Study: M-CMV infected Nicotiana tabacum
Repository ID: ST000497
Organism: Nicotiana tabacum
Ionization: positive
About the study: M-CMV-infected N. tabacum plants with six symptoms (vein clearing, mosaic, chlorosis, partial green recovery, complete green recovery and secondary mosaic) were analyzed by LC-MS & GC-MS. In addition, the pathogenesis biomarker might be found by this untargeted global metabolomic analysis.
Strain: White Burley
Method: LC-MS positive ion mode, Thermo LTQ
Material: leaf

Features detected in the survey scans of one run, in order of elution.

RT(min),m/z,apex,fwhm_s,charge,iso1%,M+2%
5.29,549.6,9.5e3,6,-,-,-
5.29,830.3,8.6e3,8,-,-,-
5.30,355.3,2.8e4,5,-,-,-
5.30,527.8,2.1e4,2,-,-,-
5.30,389.5,1.9e4,3,-,-,-
5.30,707.0,1.9e4,2,-,-,-
5.30,384.1,1.8e4,3,-,-,-
5.30,679.6,1.5e4,5,1,69,-
5.30,860.6,9.5e3,5,-,-,-
5.30,851.4,9.2e3,4,-,-,-
5.30,907.0,1.7e4,3,-,-,-
5.30,960.8,1.2e4,4,-,-,-
5.30,920.8,1.2e4,3,-,-,-
5.30,931.7,1.2e4,6,-,-,-
5.30,536.3,1.1e4,5,-,-,-
5.31,555.4,2.3e4,3,-,-,-
5.31,531.4,2.2e4,2,-,-,-
5.31,314.3,2.1e4,2,-,-,-
5.31,300.2,2.0e4,2,-,-,-
5.31,772.5,9.4e3,2,-,-,-
5.31,899.7,8.8e3,5,-,-,-
5.32,556.1,2.7e4,1,-,-,-
5.32,619.4,2.4e4,2,-,-,-
5.32,743.6,1.3e4,2,1,64,-
5.32,149.1,4.3e4,3,-,-,-
5.32,618.5,3.6e4,2,-,-,-
5.32,295.2,3.3e4,5,-,-,-
5.32,638.0,3.1e4,2,-,-,-
5.32,317.3,2.9e4,2,-,-,-
5.32,322.3,2.7e4,2,-,-,-
5.32,571.4,2.3e4,4,-,-,-
5.32,313.4,2.0e4,4,-,-,-
5.32,223.1,1.9e4,2,-,-,-
5.32,601.4,1.9e4,5,1,44,29
5.32,351.5,1.2e4,4,-,-,-
5.32,219.3,1.2e4,5,-,-,-
5.32,613.7,1.2e4,6,-,-,-
5.32,786.6,9.4e3,4,-,-,-
5.33,327.3,5.3e4,2,1,33,-
5.33,294.3,3.7e4,2,-,-,-
5.33,330.3,2.9e4,2,-,-,-
5.33,994.9,2.9e4,2,-,-,-
5.33,379.4,2.0e4,3,-,-,-
5.33,996.7,1.7e4,2,-,-,-
5.33,315.3,1.6e4,3,-,-,-
5.33,525.5,1.6e4,1,-,-,-
5.33,644.8,1.5e4,2,-,-,-
5.33,507.4,1.4e4,3,-,-,-
5.33,483.5,1.4e4,2,-,-,-
5.33,378.3,1.4e4,3,-,-,-
5.33,841.7,1.2e4,11,1,68,-
5.33,993.9,1.1e4,2,-,-,-
5.33,865.7,1.1e4,6,1,74,-
5.33,441.5,1.0e4,7,-,-,-
5.33,647.3,1.0e4,3,-,-,-
5.33,594.3,9.5e3,2,-,-,-
5.33,651.6,8.8e3,3,-,-,-
5.33,992.7,8.8e3,2,-,-,-
5.33,587.0,8.4e3,4,-,-,-
5.34,850.8,1.5e4,3,-,-,-
5.34,687.5,1.3e4,3,1,46,-
5.34,948.6,1.1e4,4,-,-,-
5.34,921.6,1.0e4,5,-,-,-
5.34,575.2,9.8e3,2,-,-,-
5.34,791.6,9.2e3,3,-,-,-
5.34,352.4,9.1e3,3,-,-,-
5.34,591.4,8.8e3,2,-,-,-
5.34,574.7,3.2e4,3,-,-,-
5.34,306.3,2.0e4,3,-,-,-
5.34,883.2,1.6e4,3,-,-,-
5.34,789.6,1.4e4,18,-,-,-
5.34,832.8,1.2e4,6,-,-,-
5.34,732.5,1.1e4,8,-,-,-
5.34,954.9,1.1e4,4,-,-,-
5.34,570.6,1.0e4,2,-,-,-
5.34,926.2,1.0e4,4,-,-,-
5.34,737.7,9.7e3,4,-,-,-
5.34,440.5,9.1e3,4,-,-,-
5.35,673.6,1.5e4,4,-,-,-
5.35,276.2,1.4e4,8,-,-,-
5.36,700.0,3.7e4,3,-,-,-
5.36,421.4,3.6e4,2,-,-,-
5.36,551.0,3.4e4,3,-,-,-
5.36,552.0,2.0e4,2,1,22,-
5.36,583.5,1.4e4,5,-,-,-
5.36,833.5,1.1e4,2,-,-,-
5.36,566.9,1.1e4,2,-,-,-
5.36,784.4,9.8e3,14,-,-,-
5.36,735.7,9.4e3,3,-,-,-
5.36,933.7,8.5e3,10,-,-,-
5.36,200.2,2.1e4,2,-,-,-
5.37,793.5,9.8e3,7,-,-,-
5.38,104.9,1.3e4,8,-,-,-
5.38,949.6,9.3e3,4,-,-,-
5.39,409.4,4.6e4,3,1,25,-
5.39,827.9,8.9e3,6,-,-,-
5.39,404.2,4.9e4,3,1,32,-
5.39,369.4,4.1e4,2,-,-,-
5.39,305.3,3.5e4,4,-,-,-
5.39,835.5,3.2e4,3,1,72,-
5.39,582.9,3.0e4,3,1,33,-
5.39,395.5,2.4e4,2,-,-,-
5.39,676.9,2.4e4,1,1,22,-
5.39,743.7,2.2e4,2,1,67,-
5.39,719.7,2.1e4,2,1,54,-
5.39,387.3,2.0e4,2,-,-,-
5.39,902.9,1.9e4,5,-,-,-
5.39,739.4,1.5e4,3,1,49,-
5.39,761.6,1.4e4,2,-,-,-
5.39,784.6,1.4e4,2,-,-,-
5.39,785.5,1.2e4,4,-,-,-
5.39,388.3,1.2e4,2,-,-,-
5.39,681.5,1.2e4,3,-,-,-
5.39,898.5,1.2e4,3,-,-,-
5.39,741.3,1.1e4,4,-,-,-
5.39,684.5,1.1e4,4,-,-,-
5.39,796.4,1.0e4,6,-,-,-
5.39,798.8,9.8e3,3,-,-,-
5.39,817.8,9.1e3,5,-,-,-
5.39,970.9,8.6e3,10,-,-,-
5.40,834.4,2.8e4,8,-,-,-
5.40,631.9,2.6e4,5,-,-,-
5.40,506.3,2.6e4,2,1,50,-
5.40,715.4,2.1e4,4,1,53,-
5.40,771.5,1.7e4,2,-,-,-
5.40,390.3,1.7e4,5,-,-,-
5.40,714.5,1.6e4,2,-,-,-
5.40,757.6,1.4e4,4,-,-,-
5.40,649.7,1.3e4,11,-,-,-
5.40,759.5,1.2e4,3,-,-,-
5.40,928.8,1.1e4,5,-,-,-
5.40,851.9,1.1e4,6,-,-,-
5.40,981.8,1.0e4,6,-,-,-
5.40,971.9,9.8e3,5,-,-,-
5.40,718.7,9.8e3,2,-,-,-
5.40,941.1,9.7e3,3,-,-,-
5.40,959.1,9.2e3,7,-,-,-
5.40,826.4,9.1e3,5,-,-,-
5.40,275.3,8.6e3,5,-,-,-
5.40,812.7,8.6e3,6,-,-,-
5.41,881.9,2.7e4,6,1,49,-
5.41,206.2,2.4e4,2,-,-,-
5.41,425.5,2.1e4,2,1,20,-
5.41,959.8,1.6e4,8,-,-,-
5.41,105.1,1.4e4,4,-,-,-
5.41,883.6,1.4e4,5,-,-,-
5.41,794.9,1.2e4,6,-,-,-
5.41,829.8,9.9e3,4,-,-,-
5.41,577.5,5.3e4,2,-,-,-
5.41,233.3,2.3e4,3,-,-,-
5.41,231.3,2.1e4,2,-,-,-
5.41,321.4,2.0e4,2,-,-,-
5.41,215.1,1.8e4,2,-,-,-
5.41,834.9,1.4e4,3,-,-,-
5.41,407.3,1.2e4,3,-,-,-
5.41,939.7,1.1e4,7,-,-,-
5.41,935.7,9.6e3,7,-,-,-
5.41,760.3,9.5e3,5,-,-,-
5.42,465.1,2.3e4,2,-,-,-
5.42,917.3,1.2e4,3,-,-,-
5.42,843.9,9.9e3,4,-,-,-
5.42,923.8,9.8e3,8,-,-,-
5.42,541.6,8.8e3,2,-,-,-
5.43,481.1,1.3e4,3,-,-,-
5.43,664.6,1.2e4,4,1,62,-
5.43,300.3,2.7e4,3,-,-,-
5.43,286.5,2.6e4,3,-,-,-
5.43,518.6,1.7e4,4,-,-,-
5.43,968.9,1.4e4,7,1,73,-
5.43,519.5,1.0e4,3,-,-,-
5.43,912.9,9.6e3,6,-,-,-
5.44,345.4,3.0e4,2,-,-,-
5.44,619.5,2.7e4,2,1,49,-
5.44,945.8,2.0e4,4,1,71,-
5.44,940.6,1.6e4,3,-,-,-
5.44,876.8,1.3e4,2,-,-,-
5.44,808.8,1.2e4,7,-,-,-
5.44,737.7,1.0e4,4,-,-,-
5.44,801.8,9.6e3,3,-,-,-
5.45,353.3,4.5e4,2,-,-,-
5.45,673.1,2.9e4,1,-,-,-
5.45,531.6,2.5e4,4,-,-,-
5.45,395.5,2.4e4,3,-,-,-
5.45,860.7,1.5e4,2,-,-,-
5.45,601.2,1.1e4,3,-,-,-
5.45,866.5,9.6e3,6,-,-,-
5.45,669.7,9.5e3,7,-,-,-
5.46,766.8,1.5e4,3,-,-,-
5.46,122.2,1.5e4,4,-,-,-
5.46,797.9,1.2e4,4,-,-,-
5.46,820.7,1.1e4,5,-,-,-
5.46,298.3,9.8e3,7,-,-,-
5.46,647.7,9.5e3,5,-,-,-
5.46,214.4,9.5e3,3,-,-,-
5.46,777.4,8.6e3,4,-,-,-
5.46,268.2,4.8e4,2,-,-,-
5.46,269.3,1.7e4,5,-,-,-
5.46,896.8,1.5e4,2,-,-,-
5.46,833.5,1.4e4,4,-,-,-
5.46,850.9,1.3e4,3,-,-,-
